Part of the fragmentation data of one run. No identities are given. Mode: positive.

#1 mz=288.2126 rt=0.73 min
Peak m/z | int
----- | -----
70.071 | 38
72.088 | 26
84.086 | 19
86.103 | 56
110.076 | 13
112.092 | 17
116.075 | 38
129.108 | 13
130.096 | 14
158.097 | 39
173.132 | 26
175.124 | 100
229.156 | 13
271.180 | 18

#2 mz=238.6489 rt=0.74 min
Peak m/z | int
----- | -----
84.087 | 43
86.102 | 16
91.059 | 12
119.054 | 30
123.048 | 23
129.107 | 22
130.091 | 20
136.080 | 100
146.064 | 11
147.048 | 12
147.116 | 12
150.059 | 13
162.060 | 11
165.059 | 28

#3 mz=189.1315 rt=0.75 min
Peak m/z | int
----- | -----
69.076 | 17
70.072 | 8
84.086 | 56
86.103 | 100
87.103 | 9
96.087 | 10
110.026 | 6
110.074 | 18
116.075 | 7
118.072 | 7
118.948 | 6
128.076 | 10
129.109 | 7
175.122 | 6

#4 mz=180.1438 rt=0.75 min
Peak m/z | int
----- | -----
70.072 | 10
72.086 | 23
84.086 | 100
86.103 | 31
91.060 | 73
95.055 | 36
105.051 | 8
107.055 | 11
119.053 | 51
123.049 | 32
130.092 | 32
136.080 | 52
147.119 | 7
175.124 | 7

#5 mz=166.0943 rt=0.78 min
Peak m/z | int
----- | -----
77.045 | 4
79.060 | 4
91.060 | 7
93.075 | 7
95.055 | 5
103.059 | 77
104.063 | 5
105.050 | 11
107.054 | 2
119.078 | 2
120.086 | 100
121.089 | 7

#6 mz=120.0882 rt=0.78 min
Peak m/z | int
----- | -----
77.045 | 30
78.049 | 3
91.060 | 50
92.062 | 4
95.055 | 27
96.058 | 5
102.053 | 7
103.059 | 100
104.063 | 10
105.050 | 80
106.053 | 5
118.071 | 7
120.087 | 15

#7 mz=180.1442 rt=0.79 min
Peak m/z | int
----- | -----
70.073 | 6
72.087 | 30
84.087 | 100
86.103 | 31
91.060 | 61
95.055 | 30
105.051 | 12
107.055 | 11
119.054 | 36
123.049 | 28
130.092 | 26
136.081 | 40
147.118 | 11
150.061 | 7

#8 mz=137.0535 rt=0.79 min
Peak m/z | int
----- | -----
82.046 | 9
91.061 | 8
92.028 | 6
93.052 | 6
94.046 | 14
107.054 | 7
110.040 | 59
119.039 | 51
137.050 | 100

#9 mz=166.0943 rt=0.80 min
Peak m/z | int
----- | -----
77.045 | 4
79.060 | 5
91.060 | 8
93.075 | 7
95.055 | 5
103.059 | 80
104.063 | 5
105.050 | 11
107.054 | 2
119.078 | 2
120.086 | 100
121.089 | 7

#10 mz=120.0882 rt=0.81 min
Peak m/z | int
----- | -----
77.045 | 31
78.047 | 3
91.059 | 46
92.062 | 3
95.055 | 38
96.057 | 3
102.052 | 7
103.059 | 100
104.063 | 13
105.050 | 80
106.053 | 7
117.063 | 3
118.071 | 9
120.086 | 16

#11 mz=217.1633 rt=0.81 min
Peak m/z | int
----- | -----
70.071 | 12
72.087 | 100
73.091 | 4
84.049 | 4
84.086 | 27
86.102 | 12
110.074 | 6
116.075 | 27
118.089 | 3
125.074 | 4
129.108 | 8
130.090 | 10
131.093 | 4
147.118 | 5

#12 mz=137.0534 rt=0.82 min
Peak m/z | int
----- | -----
82.047 | 7
91.059 | 13
92.030 | 6
94.044 | 10
110.040 | 55
119.040 | 60
137.050 | 100

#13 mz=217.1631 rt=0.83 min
Peak m/z | int
----- | -----
67.062 | 2
70.072 | 17
72.087 | 100
84.050 | 3
84.086 | 14
86.102 | 11
95.064 | 2
116.075 | 26
118.092 | 10
129.009 | 2
129.105 | 3
130.090 | 6
141.073 | 2
193.007 | 3

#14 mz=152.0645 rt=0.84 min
Peak m/z | int
----- | -----
80.030 | 7
105.008 | 5
106.050 | 4
107.039 | 5
108.050 | 4
110.040 | 41
128.050 | 16
134.050 | 4
135.035 | 100
136.043 | 10

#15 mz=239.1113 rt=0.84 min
Peak m/z | int
----- | -----
84.086 | 11
86.102 | 5
91.059 | 10
110.076 | 6
119.054 | 23
123.049 | 30
129.107 | 5
130.089 | 7
136.081 | 100
137.082 | 5
147.048 | 10
162.059 | 9
165.059 | 28
182.086 | 6

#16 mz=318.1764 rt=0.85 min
Peak m/z | int
----- | -----
72.087 | 20
84.050 | 37
84.086 | 21
86.102 | 100
102.060 | 38
120.085 | 26
130.055 | 35
143.122 | 22
147.080 | 22
157.138 | 16
158.096 | 17
187.075 | 44
187.149 | 32
201.091 | 47

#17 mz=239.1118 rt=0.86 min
Peak m/z | int
----- | -----
84.087 | 12
86.102 | 7
91.059 | 14
95.054 | 7
119.054 | 26
123.049 | 32
136.080 | 100
137.083 | 6
147.048 | 16
162.060 | 16
165.059 | 26
166.063 | 5
175.124 | 5
182.087 | 5

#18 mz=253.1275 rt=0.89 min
Peak m/z | int
----- | -----
84.087 | 24
86.103 | 10
103.060 | 13
110.076 | 17
119.056 | 17
120.086 | 40
123.048 | 33
130.091 | 12
136.080 | 75
137.051 | 100
147.048 | 11
165.059 | 37
175.122 | 10
182.086 | 12

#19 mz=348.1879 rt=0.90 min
Peak m/z | int
----- | -----
72.087 | 15
84.051 | 13
86.101 | 36
101.076 | 14
102.060 | 18
120.086 | 66
129.107 | 25
136.066 | 100
142.128 | 19
166.055 | 12
166.091 | 36
173.134 | 16
187.148 | 45
201.126 | 16

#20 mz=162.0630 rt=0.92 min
Peak m/z | int
----- | -----
89.044 | 40
91.060 | 21
95.054 | 15
103.060 | 86
104.054 | 12
105.051 | 31
107.054 | 18
116.054 | 82
117.059 | 10
120.086 | 100
133.055 | 22
134.064 | 42
144.051 | 41
162.059 | 32

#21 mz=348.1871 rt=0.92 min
Peak m/z | int
----- | -----
72.087 | 11
84.051 | 9
84.086 | 10
86.102 | 28
102.060 | 11
120.086 | 44
130.054 | 13
136.066 | 100
166.090 | 19
173.132 | 17
187.149 | 47
201.129 | 11
213.088 | 10
238.007 | 9

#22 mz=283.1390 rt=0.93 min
Peak m/z | int
----- | -----
74.067 | 10
103.058 | 13
110.077 | 15
116.075 | 11
119.054 | 12
120.086 | 86
123.047 | 10
129.107 | 10
136.080 | 54
152.061 | 100
153.044 | 20
165.059 | 20
177.058 | 10
182.084 | 16

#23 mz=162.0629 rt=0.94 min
Peak m/z | int
----- | -----
77.045 | 9
79.060 | 10
89.043 | 20
91.057 | 11
95.055 | 11
103.059 | 96
105.049 | 15
106.069 | 7
107.055 | 10
116.055 | 30
120.086 | 100
134.065 | 20
144.049 | 13
162.059 | 16

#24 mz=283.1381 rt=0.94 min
Peak m/z | int
----- | -----
70.071 | 10
74.066 | 15
84.086 | 17
103.060 | 9
120.086 | 100
121.089 | 11
123.049 | 11
130.092 | 10
136.080 | 64
146.065 | 13
152.061 | 59
153.046 | 23
165.060 | 35
182.085 | 14

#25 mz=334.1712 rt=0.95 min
Peak m/z | int
----- | -----
72.086 | 7
86.102 | 16
102.060 | 6
120.086 | 100
121.088 | 42
126.060 | 7
144.071 | 5
150.062 | 5
166.090 | 50
167.094 | 28
171.080 | 5
173.131 | 18
187.147 | 12
189.091 | 6

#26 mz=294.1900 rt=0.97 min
Peak m/z | int
----- | -----
84.087 | 100
102.061 | 10
107.053 | 13
110.075 | 10
120.086 | 58
129.107 | 17
130.053 | 20
130.090 | 10
131.055 | 9
136.080 | 68
147.115 | 12
165.059 | 25
182.086 | 22
206.122 | 24

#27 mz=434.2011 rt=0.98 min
Peak m/z | int
----- | -----
86.102 | 34
120.086 | 92
127.091 | 30
137.050 | 62
152.060 | 90
159.079 | 23
166.090 | 54
169.102 | 100
171.080 | 24
201.074 | 47
215.143 | 25
289.174 | 23
323.160 | 45
392.182 | 32

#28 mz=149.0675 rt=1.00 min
Peak m/z | int
----- | -----
77.044 | 19
79.059 | 11
84.086 | 14
91.060 | 11
93.077 | 4
95.054 | 22
102.051 | 7
103.059 | 100
104.063 | 6
105.049 | 42
107.055 | 10
120.087 | 22
121.087 | 7
135.034 | 7

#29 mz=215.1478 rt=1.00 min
Peak m/z | int
----- | -----
70.071 | 36
71.075 | 2
72.087 | 35
84.085 | 6
84.965 | 3
86.101 | 9
110.076 | 4
116.075 | 100
117.078 | 7
125.075 | 3
129.105 | 4
130.090 | 4
147.118 | 5
156.082 | 3

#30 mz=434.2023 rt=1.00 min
Peak m/z | int
----- | -----
120.086 | 100
127.089 | 26
137.051 | 29
152.062 | 25
159.062 | 23
159.081 | 22
166.090 | 42
169.101 | 98
183.115 | 24
201.073 | 60
257.202 | 23
323.163 | 27
392.181 | 30
417.169 | 26

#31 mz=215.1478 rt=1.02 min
Peak m/z | int
----- | -----
70.072 | 42
72.087 | 40
84.086 | 11
84.964 | 2
86.102 | 6
110.076 | 7
116.052 | 2
116.075 | 100
117.079 | 4
129.107 | 5
130.091 | 7
132.105 | 3

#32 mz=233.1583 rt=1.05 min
Peak m/z | int
----- | -----
70.071 | 5
74.066 | 79
84.048 | 7
84.085 | 23
86.102 | 100
101.077 | 5
110.076 | 10
120.085 | 15
130.091 | 8
132.107 | 42
142.127 | 13
143.121 | 6
169.136 | 8
187.150 | 15

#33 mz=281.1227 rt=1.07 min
Peak m/z | int
----- | -----
84.085 | 11
86.104 | 5
103.060 | 10
107.055 | 5
110.078 | 5
120.085 | 100
121.089 | 11
129.107 | 6
130.090 | 9
136.080 | 6
147.117 | 5
151.128 | 7
219.190 | 5
235.185 | 13

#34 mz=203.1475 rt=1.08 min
Peak m/z | int
----- | -----
69.077 | 3
72.086 | 3
84.086 | 10
86.102 | 100
87.104 | 6
110.075 | 6
120.086 | 7
132.107 | 36
139.093 | 3
157.139 | 3
158.122 | 4

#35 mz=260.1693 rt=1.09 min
Peak m/z | int
----- | -----
83.065 | 22
84.050 | 72
84.086 | 35
86.102 | 100
110.077 | 17
129.109 | 21
130.090 | 16
132.107 | 21
143.123 | 12
147.116 | 15
175.124 | 12
196.148 | 15
197.134 | 39
242.153 | 25

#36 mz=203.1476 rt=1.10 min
Peak m/z | int
----- | -----
69.076 | 4
72.089 | 5
84.087 | 17
86.079 | 3
86.102 | 100
87.104 | 5
110.073 | 4
130.092 | 4
132.106 | 30
174.990 | 4

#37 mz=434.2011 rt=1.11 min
Peak m/z | int
----- | -----
86.103 | 18
127.092 | 40
169.102 | 100
183.117 | 21
201.073 | 73
235.061 | 21
240.175 | 22
257.199 | 22
272.147 | 29
306.133 | 26
323.160 | 47
374.175 | 21
392.181 | 53
416.182 | 41

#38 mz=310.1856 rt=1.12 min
Peak m/z | int
----- | -----
70.072 | 26
84.086 | 11
86.103 | 9
110.077 | 17
116.075 | 23
122.078 | 11
123.048 | 10
130.091 | 12
136.080 | 29
147.117 | 14
165.059 | 14
175.125 | 10
182.083 | 11
213.127 | 100

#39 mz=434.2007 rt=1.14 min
Peak m/z | int
----- | -----
127.091 | 37
169.102 | 100
201.073 | 55
233.155 | 15
235.059 | 15
240.175 | 14
257.200 | 21
272.144 | 18
289.173 | 16
306.133 | 20
323.161 | 40
374.170 | 23
392.182 | 29
416.182 | 16

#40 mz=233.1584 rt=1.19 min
Peak m/z | int
----- | -----
74.066 | 100
84.051 | 9
84.086 | 11
86.102 | 100
110.077 | 5
113.077 | 5
124.119 | 6
132.107 | 41
136.081 | 4
141.142 | 6
142.128 | 19
143.123 | 5
169.139 | 9
187.149 | 19

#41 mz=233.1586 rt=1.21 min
Peak m/z | int
----- | -----
74.066 | 100
84.050 | 7
84.087 | 8
86.102 | 96
87.106 | 4
110.077 | 9
120.087 | 5
126.133 | 3
130.091 | 7
132.106 | 36
142.128 | 14
143.124 | 4
169.137 | 7
187.147 | 19

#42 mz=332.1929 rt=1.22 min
Peak m/z | int
----- | -----
70.072 | 11
84.087 | 10
86.102 | 100
101.077 | 10
115.055 | 9
129.108 | 12
142.128 | 24
143.122 | 10
147.119 | 10
148.065 | 14
157.138 | 45
187.148 | 85
196.065 | 11
215.145 | 19

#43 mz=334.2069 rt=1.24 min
Peak m/z | int
----- | -----
84.086 | 7
86.102 | 65
101.076 | 18
115.055 | 7
130.054 | 10
142.128 | 16
143.122 | 16
148.066 | 12
157.065 | 7
157.138 | 32
166.092 | 8
187.148 | 100
188.152 | 14
215.143 | 7

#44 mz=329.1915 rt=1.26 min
Peak m/z | int
----- | -----
70.071 | 13
72.087 | 17
86.102 | 29
116.076 | 22
129.108 | 17
132.085 | 24
169.102 | 23
171.083 | 30
196.064 | 100
197.067 | 12
197.096 | 13
213.088 | 15
215.142 | 15
225.127 | 17

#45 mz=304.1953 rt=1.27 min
Peak m/z | int
----- | -----
70.071 | 11
84.086 | 15
86.102 | 100
87.106 | 10
102.061 | 9
110.075 | 14
127.055 | 33
129.107 | 11
142.127 | 18
155.123 | 9
157.138 | 63
183.116 | 32
187.148 | 35
215.144 | 13

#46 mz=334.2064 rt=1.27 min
Peak m/z | int
----- | -----
74.068 | 8
84.086 | 10
86.102 | 94
101.077 | 23
110.029 | 10
110.077 | 7
130.054 | 9
142.127 | 19
143.123 | 13
148.065 | 14
157.064 | 17
157.138 | 50
187.149 | 100
261.148 | 9

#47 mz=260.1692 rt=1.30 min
Peak m/z | int
----- | -----
83.066 | 23
84.050 | 100
84.085 | 13
86.102 | 64
102.059 | 8
110.077 | 10
129.071 | 7
129.106 | 7
130.091 | 7
132.107 | 36
143.122 | 18
196.149 | 8
197.132 | 19
242.153 | 26

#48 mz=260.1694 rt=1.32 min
Peak m/z | int
----- | -----
83.066 | 19
84.050 | 100
84.087 | 19
86.102 | 100
102.060 | 20
110.076 | 10
120.084 | 8
130.090 | 12
132.107 | 32
136.082 | 7
143.122 | 27
197.132 | 26
242.156 | 19
243.136 | 9

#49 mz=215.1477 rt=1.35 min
Peak m/z | int
----- | -----
70.071 | 31
72.087 | 40
84.087 | 5
84.966 | 9
93.049 | 4
102.976 | 5
110.078 | 10
116.075 | 100
117.081 | 6
129.105 | 5
130.088 | 7

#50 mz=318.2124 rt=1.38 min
Peak m/z | int
----- | -----
72.088 | 27
84.051 | 9
86.102 | 100
102.060 | 12
130.055 | 15
143.123 | 65
148.066 | 22
159.096 | 17
170.066 | 17
171.153 | 29
173.132 | 19
185.169 | 31
201.126 | 15
219.141 | 10

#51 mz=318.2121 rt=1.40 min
Peak m/z | int
----- | -----
72.087 | 21
86.102 | 100
87.106 | 9
102.061 | 12
124.045 | 11
130.055 | 16
143.123 | 29
148.065 | 12
159.095 | 18
170.051 | 13
171.153 | 15
173.132 | 18
185.167 | 19
201.129 | 8

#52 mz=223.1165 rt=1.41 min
Peak m/z | int
----- | -----
84.088 | 12
91.060 | 7
93.075 | 3
103.059 | 18
107.057 | 4
119.076 | 3
120.086 | 100
121.091 | 3
130.088 | 3
146.065 | 9
159.096 | 4
165.061 | 3

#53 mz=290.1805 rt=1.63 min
Peak m/z | int
----- | -----
74.067 | 10
84.087 | 15
86.065 | 11
86.102 | 100
87.104 | 12
102.061 | 10
110.076 | 20
132.086 | 16
132.108 | 11
143.123 | 74
144.084 | 14
159.095 | 28
173.131 | 11
222.009 | 10

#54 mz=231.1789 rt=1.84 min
Peak m/z | int
----- | -----
69.077 | 7
70.071 | 60
74.066 | 7
84.087 | 17
86.102 | 100
87.104 | 8
110.076 | 7
118.947 | 5
120.086 | 8
121.083 | 5
130.069 | 9
132.085 | 7
170.065 | 13
181.042 | 7

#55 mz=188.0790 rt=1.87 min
Peak m/z | int
----- | -----
84.087 | 34
86.102 | 20
91.061 | 15
110.077 | 5
115.060 | 30
117.065 | 15
118.070 | 100
119.073 | 7
130.091 | 16
142.069 | 19
143.078 | 66
144.086 | 14
146.065 | 32
170.065 | 14

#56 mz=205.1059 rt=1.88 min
Peak m/z | int
----- | -----
91.060 | 8
115.059 | 15
117.064 | 13
118.070 | 90
130.070 | 17
132.085 | 26
142.069 | 23
143.077 | 49
144.085 | 42
146.065 | 100
147.067 | 7
159.096 | 15
170.064 | 17
188.074 | 13

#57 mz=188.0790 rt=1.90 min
Peak m/z | int
----- | -----
84.086 | 20
86.103 | 10
91.060 | 20
115.059 | 34
117.063 | 21
118.070 | 100
119.074 | 8
130.092 | 11
142.070 | 24
143.078 | 84
144.084 | 32
146.065 | 32
155.065 | 7
170.065 | 13

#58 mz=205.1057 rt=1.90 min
Peak m/z | int
----- | -----
91.059 | 11
115.059 | 17
117.063 | 12
118.070 | 94
119.072 | 7
130.069 | 19
132.085 | 29
142.070 | 23
143.077 | 55
144.085 | 46
146.065 | 100
159.096 | 18
170.065 | 20
188.075 | 16

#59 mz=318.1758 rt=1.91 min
Peak m/z | int
----- | -----
84.086 | 19
86.102 | 100
102.058 | 16
110.077 | 17
116.075 | 56
124.043 | 21
130.094 | 17
132.086 | 19
143.089 | 19
144.085 | 15
159.096 | 32
170.047 | 18
201.128 | 32
215.142 | 30

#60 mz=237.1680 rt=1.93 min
Peak m/z | int
----- | -----
72.087 | 15
84.087 | 13
86.102 | 5
103.061 | 5
107.054 | 100
108.059 | 7
110.074 | 6
121.070 | 6
130.090 | 8
141.106 | 5
144.088 | 5
147.119 | 7
149.063 | 12
220.136 | 24

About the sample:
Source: Mus musculus
MS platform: impact
Time: day 0 post-infection
Treatment: uninfected control
Extract: 50% methanol
Health: healthy
Latitude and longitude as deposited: 32.84 N, 117.26 W
Infection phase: pre
Method: LC-MS C18 positive ESI, maXis Impact
Material: feces
Tags: Chagas, fecal, Trypanosoma cruzi
